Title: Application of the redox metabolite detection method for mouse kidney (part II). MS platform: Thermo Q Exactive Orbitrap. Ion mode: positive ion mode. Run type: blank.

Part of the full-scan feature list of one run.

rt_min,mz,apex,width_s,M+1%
2.89,366.874,3.4e4,66,-
2.91,99.055,3.6e4,9,-
2.94,185.201,4.4e4,49,-
2.94,154.086,3.5e4,132,-
2.96,422.337,4.0e4,247,-
2.96,314.146,3.6e4,21,-
2.96,907.848,3.5e4,34,-
3.01,111.092,3.4e4,15,-
3.04,74.096,9.6e6,10,-
3.04,287.221,4.2e4,171,-
3.06,417.376,3.5e4,37,-
3.16,74.096,9.8e6,16,-
3.16,464.144,4.2e4,106,-
3.16,129.091,3.9e4,46,-
3.19,570.457,3.8e4,220,-
3.21,124.087,8.1e5,6,-
3.29,252.123,3.6e4,75,-
3.31,130.086,4.1e4,223,-
3.36,222.112,3.5e4,123,-
3.39,410.186,3.5e4,16,-
3.41,229.235,3.8e4,148,-
3.41,476.199,3.4e4,15,-
3.44,74.096,9.7e6,15,-
3.44,178.122,2.4e5,127,-
3.44,101.071,4.3e4,46,-
3.46,825.771,3.5e4,79,-
3.49,169.170,4.9e4,291,-
3.49,864.799,4.1e4,75,-
3.49,173.136,3.5e4,177,-
3.49,191.111,3.5e4,43,-
3.51,518.900,4.1e4,55,-
3.51,321.913,3.6e4,28,-
3.54,808.737,4.0e4,121,-
3.54,129.091,3.9e4,405,-
3.61,838.783,3.9e4,48,-
3.61,476.322,3.9e4,37,-
3.64,74.096,9.2e6,12,-
3.64,103.955,1.0e5,417,-
3.64,171.185,8.8e4,63,-
3.69,403.305,4.6e4,373,-
3.71,332.185,4.2e4,328,-
3.74,186.185,4.4e4,617,-
3.74,810.752,3.8e4,136,-
3.76,147.984,3.5e4,61,-
3.79,74.096,8.5e6,27,-
3.79,85.076,1.8e5,9,-
3.79,901.803,4.1e4,48,-
3.79,447.396,4.0e4,246,-
3.79,408.368,3.5e4,24,-
3.81,907.848,4.1e4,87,-
3.86,74.098,8.3e4,40,-
3.89,74.099,7.2e4,12,-
3.89,288.253,4.0e4,279,-
3.89,252.123,3.9e4,24,-
3.91,518.432,4.8e4,396,-
3.94,849.772,4.5e4,138,-
3.94,360.977,4.4e4,177,-
3.94,130.966,4.1e4,220,-
3.96,137.046,4.0e4,22,-
3.96,875.787,3.5e4,124,-
3.99,612.182,4.1e4,142,-
3.99,712.644,3.7e4,43,-
4.01,400.305,4.1e4,295,-
4.06,388.342,4.0e4,114,-
4.06,471.105,4.0e4,343,-
4.06,405.300,3.6e4,130,-
4.09,823.756,4.5e4,127,-
4.09,862.784,3.9e4,63,-
4.11,237.169,4.1e4,336,-
4.14,74.096,6.9e6,9,-
4.14,356.221,3.7e4,99,-
4.14,321.913,3.7e4,63,-
4.14,588.447,3.5e4,90,-
4.16,512.415,4.4e4,231,-
4.19,880.827,3.8e4,73,-
4.19,316.284,3.5e4,64,-
4.19,118.068,3.4e4,72,-
4.21,444.894,5.1e4,372,-
4.24,158.165,3.7e4,34,-
4.31,157.170,3.7e5,57,-
4.41,415.042,1.0e5,376,-
4.44,168.123,4.4e4,529,-
4.44,314.146,3.9e4,75,-
4.46,364.342,3.5e4,103,-
4.51,300.201,4.4e4,309,-
4.54,432.238,5.7e4,265,-
4.54,290.268,4.5e4,75,-
4.54,158.173,4.4e4,54,-
4.54,185.153,4.1e4,337,-
4.54,183.138,3.9e4,394,-
4.54,169.086,3.5e4,12,-
4.54,305.268,3.4e4,91,-
4.54,337.143,3.4e4,61,-
4.56,144.982,1.6e6,339,-
4.56,146.980,6.9e5,372,5
4.56,235.913,1.0e5,229,-
4.56,74.098,9.8e4,13,-
4.56,358.980,7.6e4,292,-
4.56,417.040,6.6e4,313,-
4.56,415.211,5.6e4,258,-
4.56,194.154,4.4e4,460,-
4.56,210.181,4.3e4,25,-
4.56,200.128,4.2e4,48,-
4.56,209.165,4.0e4,453,-
4.56,149.060,3.9e4,485,-
4.56,98.984,3.5e4,496,-
4.56,289.273,3.4e4,114,-
4.59,262.143,5.0e4,172,-
4.59,107.967,3.5e4,100,-
4.61,344.316,4.5e4,330,-
4.61,426.884,3.5e4,124,-
4.61,123.964,3.4e4,202,-
4.64,327.078,4.9e4,436,-
4.64,309.227,4.0e4,202,-
4.69,217.107,3.5e4,42,-
4.71,214.253,3.8e4,228,-
4.74,313.175,5.4e4,273,-
4.74,157.086,3.6e4,46,-
4.84,316.284,3.4e4,43,-
4.86,758.221,4.0e4,406,-
4.86,236.164,3.4e4,25,-
4.89,233.914,9.6e4,318,-
4.89,473.320,5.5e4,321,-
4.89,229.086,3.9e4,195,-
4.91,74.096,6.2e6,27,-
4.91,242.222,1.8e5,78,-
4.91,140.082,6.9e4,6,-
4.91,127.086,4.2e4,112,-
4.91,126.066,4.1e4,12,-
5.04,223.096,4.0e4,112,-
5.04,220.177,3.9e4,334,-
5.06,342.170,4.6e4,171,-
5.11,229.216,4.3e4,301,-
5.16,148.025,5.1e4,432,-
5.19,234.148,4.5e4,514,-
5.19,201.160,4.4e4,462,-
5.21,193.122,3.9e4,129,-
5.23,337.143,3.7e4,21,-
5.28,74.096,5.8e6,21,-
5.33,215.164,3.4e4,75,-
5.36,221.153,3.8e4,419,-
5.38,173.153,3.6e4,97,-
5.43,143.154,1.3e5,70,-
5.43,284.149,4.5e4,205,-
5.43,344.227,3.5e4,49,-
5.43,137.060,3.5e4,148,-
5.46,230.175,5.0e4,159,-
5.46,140.082,4.9e4,39,-
5.46,101.071,3.6e4,51,-
5.48,239.128,3.8e4,249,-
5.61,252.123,3.8e4,159,-
5.61,448.349,3.5e4,19,-
5.68,74.096,5.7e6,45,-
5.68,504.861,3.4e4,30,-
5.71,257.222,3.4e4,15,-
5.76,130.086,4.0e4,61,-
5.78,74.098,8.7e4,30,-
5.78,189.148,4.0e4,253,-
5.81,193.122,3.5e4,162,-
5.91,332.999,3.6e4,97,-
5.93,105.954,5.3e4,396,-
5.93,228.207,5.2e4,96,-
5.93,184.133,4.0e4,31,-
5.93,247.226,3.7e4,114,-
6.01,173.136,4.0e4,297,-
6.01,145.122,3.6e4,28,-
6.06,128.070,3.4e4,371,-
6.13,172.097,6.6e4,238,-
6.16,154.134,3.8e4,30,-
6.26,74.096,5.1e6,15,-
6.41,612.182,3.4e4,243,-
6.43,74.098,4.0e4,10,-
6.43,280.162,3.9e4,246,-
6.48,74.096,4.5e6,6,-
6.51,321.913,5.3e4,380,-
6.53,74.096,5.0e6,21,-
6.53,257.153,3.6e4,63,-
6.56,208.133,3.4e4,40,-
6.58,214.191,6.6e4,57,-
6.58,338.884,3.9e4,54,-
6.58,147.080,3.6e4,251,-
6.73,145.985,7.2e4,273,-
6.73,74.098,4.8e4,25,-
6.73,185.117,3.5e4,160,-
6.76,187.144,4.3e4,466,-
6.76,287.221,4.0e4,378,-
6.86,154.086,4.8e4,337,-
6.86,526.843,3.8e4,42,-
6.86,101.071,3.6e4,9,-
6.93,340.248,4.1e4,22,-
6.93,504.861,3.5e4,120,-
6.96,422.337,4.4e4,64,-
7.01,109.101,4.5e4,551,-
7.03,229.235,3.5e4,213,-
7.06,74.096,4.9e6,12,-
7.08,156.102,3.8e4,372,-
7.11,144.982,1.4e6,105,-
7.11,104.071,8.4e5,147,-
7.11,190.107,5.1e5,327,9
7.11,86.060,8.1e4,177,-
7.11,170.165,7.2e4,148,-
7.11,158.986,4.4e4,12,-
7.11,163.112,3.7e4,157,-
7.11,189.123,3.7e4,279,-
7.11,127.086,3.4e4,55,-
7.13,74.096,6.0e6,15,-
7.13,261.120,8.5e4,686,-
7.13,130.086,3.4e4,133,-
7.23,270.217,7.2e4,90,-
7.23,401.886,3.6e4,169,-
7.26,170.129,3.5e4,12,-
7.31,223.096,3.6e4,37,-
7.41,220.182,3.7e4,94,-
7.41,447.396,3.5e4,48,-
7.43,482.836,3.8e4,138,-
7.46,362.209,3.5e4,90,-
7.53,115.123,1.5e5,87,-
7.53,105.074,4.3e4,237,-
7.56,146.980,4.8e5,66,-
7.58,212.091,3.8e4,9,-
7.58,115.095,3.7e4,300,-
7.58,457.158,3.4e4,45,-
7.66,74.099,3.8e4,22,-
7.68,244.118,4.3e4,186,-
7.71,214.099,4.1e4,78,-
7.71,199.123,4.1e4,334,-
7.73,74.098,6.2e4,28,-
7.73,208.133,3.6e4,171,-
7.83,223.096,4.1e4,64,-
7.91,139.050,7.8e4,19,-
7.96,74.096,4.3e6,7,-
8.01,74.099,4.6e4,24,-
8.01,100.039,3.5e4,96,-
8.01,118.068,3.5e4,236,-
8.08,104.071,7.0e5,115,-
8.13,324.216,3.7e4,60,-
8.16,464.143,4.1e4,129,-
8.33,139.050,7.7e4,51,-
8.33,493.350,6.2e4,222,-
8.33,170.117,4.7e4,504,-
8.33,253.179,4.5e4,64,-
8.38,74.096,4.1e6,7,-
8.41,257.153,3.5e4,129,-
8.46,431.384,3.4e4,12,-
8.53,128.953,9.9e5,192,-
8.53,202.933,5.3e4,287,-
8.53,215.164,3.7e4,211,-
8.56,238.099,4.2e4,287,-
8.63,186.160,1.0e5,115,-
8.63,371.101,3.7e4,121,-
8.68,185.117,3.4e4,97,-
8.73,400.887,1.1e5,406,-
8.73,366.874,4.9e4,158,-
8.76,74.096,4.9e6,28,-
8.76,177.054,4.0e4,180,-
8.76,137.984,3.5e4,10,-
8.78,322.910,1.6e5,509,-
8.78,154.134,5.8e4,112,-
8.91,332.999,3.5e4,208,-
8.96,323.909,3.6e4,278,-
9.01,74.096,4.5e6,9,-
9.03,223.096,3.4e4,72,-
9.06,278.902,5.7e4,135,-
9.08,74.096,4.8e6,15,-
9.16,218.936,6.4e4,319,-
9.16,382.877,5.6e4,214,-
9.16,300.884,3.7e4,88,-
9.23,139.123,6.0e5,31,-
9.23,521.381,6.3e4,177,-
9.26,304.899,7.6e4,394,-
9.26,164.128,6.2e4,285,-
9.31,391.960,3.6e4,197,-
9.33,116.071,3.5e4,200,-
9.36,126.066,3.8e4,81,-
9.38,160.181,5.7e4,171,-
9.38,106.086,5.5e4,132,-
9.38,198.949,4.1e4,133,-
9.41,74.096,6.3e6,28,-
9.41,146.165,1.7e6,319,-
9.41,128.953,1.2e6,52,-
9.41,274.910,1.2e5,431,-
9.41,89.107,9.8e4,114,-
9.41,156.149,8.3e4,49,-
9.41,141.051,8.2e4,243,-
9.41,156.991,8.0e4,165,-
9.41,156.077,6.9e4,225,-
9.41,139.050,6.7e4,81,-
9.41,250.891,6.0e4,398,-
9.41,101.107,5.2e4,81,-
9.41,188.176,4.8e4,174,-
9.41,184.920,4.7e4,209,-
9.41,414.849,4.3e4,52,-
9.41,380.874,3.5e4,9,-
9.41,332.162,3.5e4,15,-
9.48,202.068,8.3e4,134,-
9.51,74.098,5.0e4,19,-
9.53,339.131,3.5e4,60,-
9.60,340.248,3.4e4,174,-
9.68,183.149,8.6e4,97,-
9.70,141.138,7.9e4,78,-
9.70,280.899,3.6e4,148,-
9.75,128.953,1.1e6,13,-
9.78,137.984,3.8e4,76,-
9.80,74.096,5.4e6,12,-
9.80,139.018,1.5e5,599,-
9.80,308.885,8.8e4,367,-
9.80,340.882,7.2e4,370,-
9.80,304.936,3.6e4,68,-
9.80,252.123,3.5e4,112,-
9.85,211.200,8.0e4,131,-
9.85,414.849,3.7e4,41,-
9.88,212.212,5.4e4,71,-
9.90,274.893,5.0e4,196,-
9.90,116.002,4.5e4,202,-
9.98,139.123,1.0e6,120,9
9.98,210.196,6.6e5,120,-
9.98,157.133,1.6e5,134,-
9.98,402.883,4.3e4,156,-
10.00,74.096,5.9e6,9,-
10.00,182.165,4.7e5,153,11
10.00,184.181,2.6e5,105,-
10.00,167.154,7.2e4,99,-
10.00,185.165,5.7e4,115,-
10.00,159.149,5.7e4,134,-
10.00,404.859,3.9e4,269,-
10.00,115.095,3.7e4,92,-
10.00,153.138,3.6e4,58,-
10.04,74.098,5.2e4,13,-
10.04,239.128,3.9e4,88,-
10.11,74.096,5.1e6,15,-
10.11,158.165,6.5e4,240,-
10.22,284.867,4.8e4,65,-
10.26,465.377,3.5e4,20,-
10.30,234.917,2.1e5,481,-
10.30,374.857,6.0e4,169,-
10.30,456.844,3.6e4,11,-
10.33,74.096,4.2e6,9,-
10.33,203.223,9.3e4,360,-
10.40,379.901,3.9e4,44,-
10.40,424.865,3.5e4,15,-
10.40,226.159,3.4e4,24,-
10.44,140.959,8.3e4,415,-
10.44,170.129,4.1e4,144,-
10.44,312.167,3.9e4,11,-
10.48,452.881,3.4e4,15,-
10.51,182.190,3.8e4,102,-
10.51,200.128,3.5e4,26,-
10.55,396.916,6.0e4,374,-
10.55,74.098,5.1e4,13,-
10.59,74.096,4.0e6,20,-
10.59,139.050,5.7e4,28,-
10.59,100.039,3.8e4,9,-
10.59,287.221,3.6e4,35,-
10.59,139.075,3.4e4,28,-
10.62,199.123,3.8e4,109,-
10.62,127.112,3.5e4,33,-
10.62,281.920,3.4e4,110,-
10.66,178.903,5.7e4,125,-
10.69,366.874,3.9e4,72,-
10.73,758.220,4.1e4,13,-
10.73,499.205,3.5e4,63,-
10.77,139.050,5.6e4,17,-
10.77,204.087,4.5e4,78,-
10.77,280.162,3.5e4,30,-
10.80,160.120,4.0e4,61,-
10.80,464.144,3.8e4,76,-
10.80,194.154,3.5e4,35,-
10.84,128.953,1.1e6,63,-
10.84,294.206,4.5e4,555,-
10.88,74.096,4.2e6,11,-
10.88,189.123,3.8e4,31,-
10.88,125.038,3.5e4,89,-
10.95,201.160,3.7e4,85,-
10.98,130.933,9.0e4,535,-
10.98,139.050,5.4e4,26,-
10.98,465.376,4.0e4,20,-
10.98,342.170,3.9e4,94,-
10.98,280.104,3.6e4,11,-
11.02,322.295,4.0e4,120,-
11.06,183.101,3.5e4,22,-
11.09,226.159,4.0e4,48,-
11.13,402.883,3.4e4,24,-
11.17,340.248,4.2e4,46,-
11.17,432.238,3.6e4,26,-
11.20,128.953,1.1e6,9,-
11.20,278.902,4.4e4,109,-
11.20,284.867,3.9e4,59,66
11.20,103.956,3.8e4,159,-
11.24,131.162,3.5e4,11,-
11.28,74.096,3.8e6,11,-
11.28,256.263,3.4e4,105,-
11.35,230.139,4.9e4,212,-
11.35,281.921,3.8e4,26,-
11.35,253.179,3.8e4,41,-
11.38,229.199,4.4e4,285,-
11.38,332.162,3.8e4,44,-
11.38,117.102,3.6e4,22,-
11.42,102.091,3.6e4,17,-
11.46,139.050,6.2e4,13,-
11.46,262.143,3.4e4,41,-
